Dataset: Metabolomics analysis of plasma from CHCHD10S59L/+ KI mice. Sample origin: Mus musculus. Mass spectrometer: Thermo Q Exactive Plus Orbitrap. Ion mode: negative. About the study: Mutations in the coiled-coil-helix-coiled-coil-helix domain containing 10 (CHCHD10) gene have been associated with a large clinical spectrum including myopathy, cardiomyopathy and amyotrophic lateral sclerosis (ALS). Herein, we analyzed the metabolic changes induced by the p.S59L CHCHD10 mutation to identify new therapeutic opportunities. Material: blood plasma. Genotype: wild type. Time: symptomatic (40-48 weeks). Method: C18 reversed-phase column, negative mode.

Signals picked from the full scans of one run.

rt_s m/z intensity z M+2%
543 210.113 3.3e6 1 -
545 174.055 1.5e6 1 -
545 190.051 1.2e6 1 -
546 187.007 1.7e6 1 5
546 129.055 6.2e6 1 1
546 171.066 1.6e6 1 -
552 204.066 2.3e6 1 -
553 254.140 1.6e6 1 -
561 241.108 5.3e6 1 -
561 238.072 1.7e6 1 -
563 240.124 4.3e6 1 1
563 99.925 1.3e6 - -
563 246.992 2.0e6 1 2
564 217.108 1.7e6 1 -
566 189.113 5.8e6 1 -
567 200.129 1.4e7 1 1
567 268.117 1.3e6 1 -
568 254.140 2.6e6 1 -
568 401.230 1.1e6 1 -
568 210.150 1.5e6 1 -
568 297.099 3.2e6 1 3
570 137.023 1.6e6 - -
571 261.135 2.9e6 1 2
573 238.072 2.0e6 1 -
574 385.235 7.9e6 1 3
574 471.181 1.2e6 1 -
574 189.113 5.5e6 1 -
575 243.124 1.8e6 - -
575 230.997 5.3e7 1 5
575 151.039 3.4e6 1 -
577 268.156 1.3e6 1 -
578 143.107 1.1e6 1 -
578 373.235 1.3e6 1 -
581 231.124 1.8e6 1 -
581 228.124 1.1e6 - -
581 371.219 4.0e6 1 2
581 457.166 1.3e6 1 -
582 187.097 2.9e8 1 1
582 209.079 4.1e7 1 -
582 224.129 2.2e7 1 -
582 125.096 9.7e6 1 -
582 397.185 7.2e6 1 -
582 419.167 4.9e6 - -
582 271.051 2.7e6 - -
582 413.150 1.5e6 - -
583 277.067 4.2e6 1 -
583 441.149 1.4e6 - -
586 187.007 5.0e6 1 4
588 171.102 1.4e7 1 -
588 145.086 2.1e6 - -
589 239.090 1.4e6 1 -
589 153.018 4.5e6 - -
589 469.165 1.4e6 1 7
590 383.219 3.8e6 1 -
590 212.129 2.2e6 1 -
591 222.080 1.5e6 1 5
592 243.124 4.2e6 1 1
592 268.156 3.3e6 1 -
592 341.209 1.4e6 1 4
594 387.251 1.2e6 1 -
595 240.124 3.5e6 1 -
597 228.160 2.1e6 1 -
598 185.081 1.3e6 1 -
598 212.129 2.3e6 1 -
601 395.256 2.5e6 1 4
604 214.145 3.5e7 1 -
604 282.133 3.8e6 1 -
605 159.102 2.5e6 1 -
607 385.235 1.2e6 1 -
607 355.225 4.5e6 1 3
610 360.240 1.5e6 1 3
613 269.140 2.8e6 1 2
614 171.102 1.6e6 1 -
614 444.218 1.4e6 1 -
617 273.135 1.2e6 1 -
617 355.224 1.5e7 1 3
617 441.170 1.4e6 1 -
617 226.145 5.2e7 1 1
617 182.155 1.7e7 1 1
617 223.095 8.2e6 1 -
617 294.133 7.5e6 1 2
617 345.196 1.8e6 1 30
617 291.083 1.4e6 1 -
617 362.120 1.3e6 1 -
618 201.113 4.1e7 1 -
619 231.124 1.3e6 - -
620 173.118 1.5e6 1 -
621 269.140 2.8e6 1 -
623 293.113 1.9e7 1 -
623 721.353 3.7e6 1 9
623 473.239 1.2e6 1 -
623 225.124 8.3e7 1 -
623 541.226 9.8e6 1 5
623 429.087 2.6e6 1 3
623 423.071 1.3e6 1 -
623 361.100 7.2e6 1 -
623 256.156 1.8e6 - -
624 185.118 1.2e6 - -
627 414.097 3.4e6 1 31
627 187.134 3.3e6 1 -
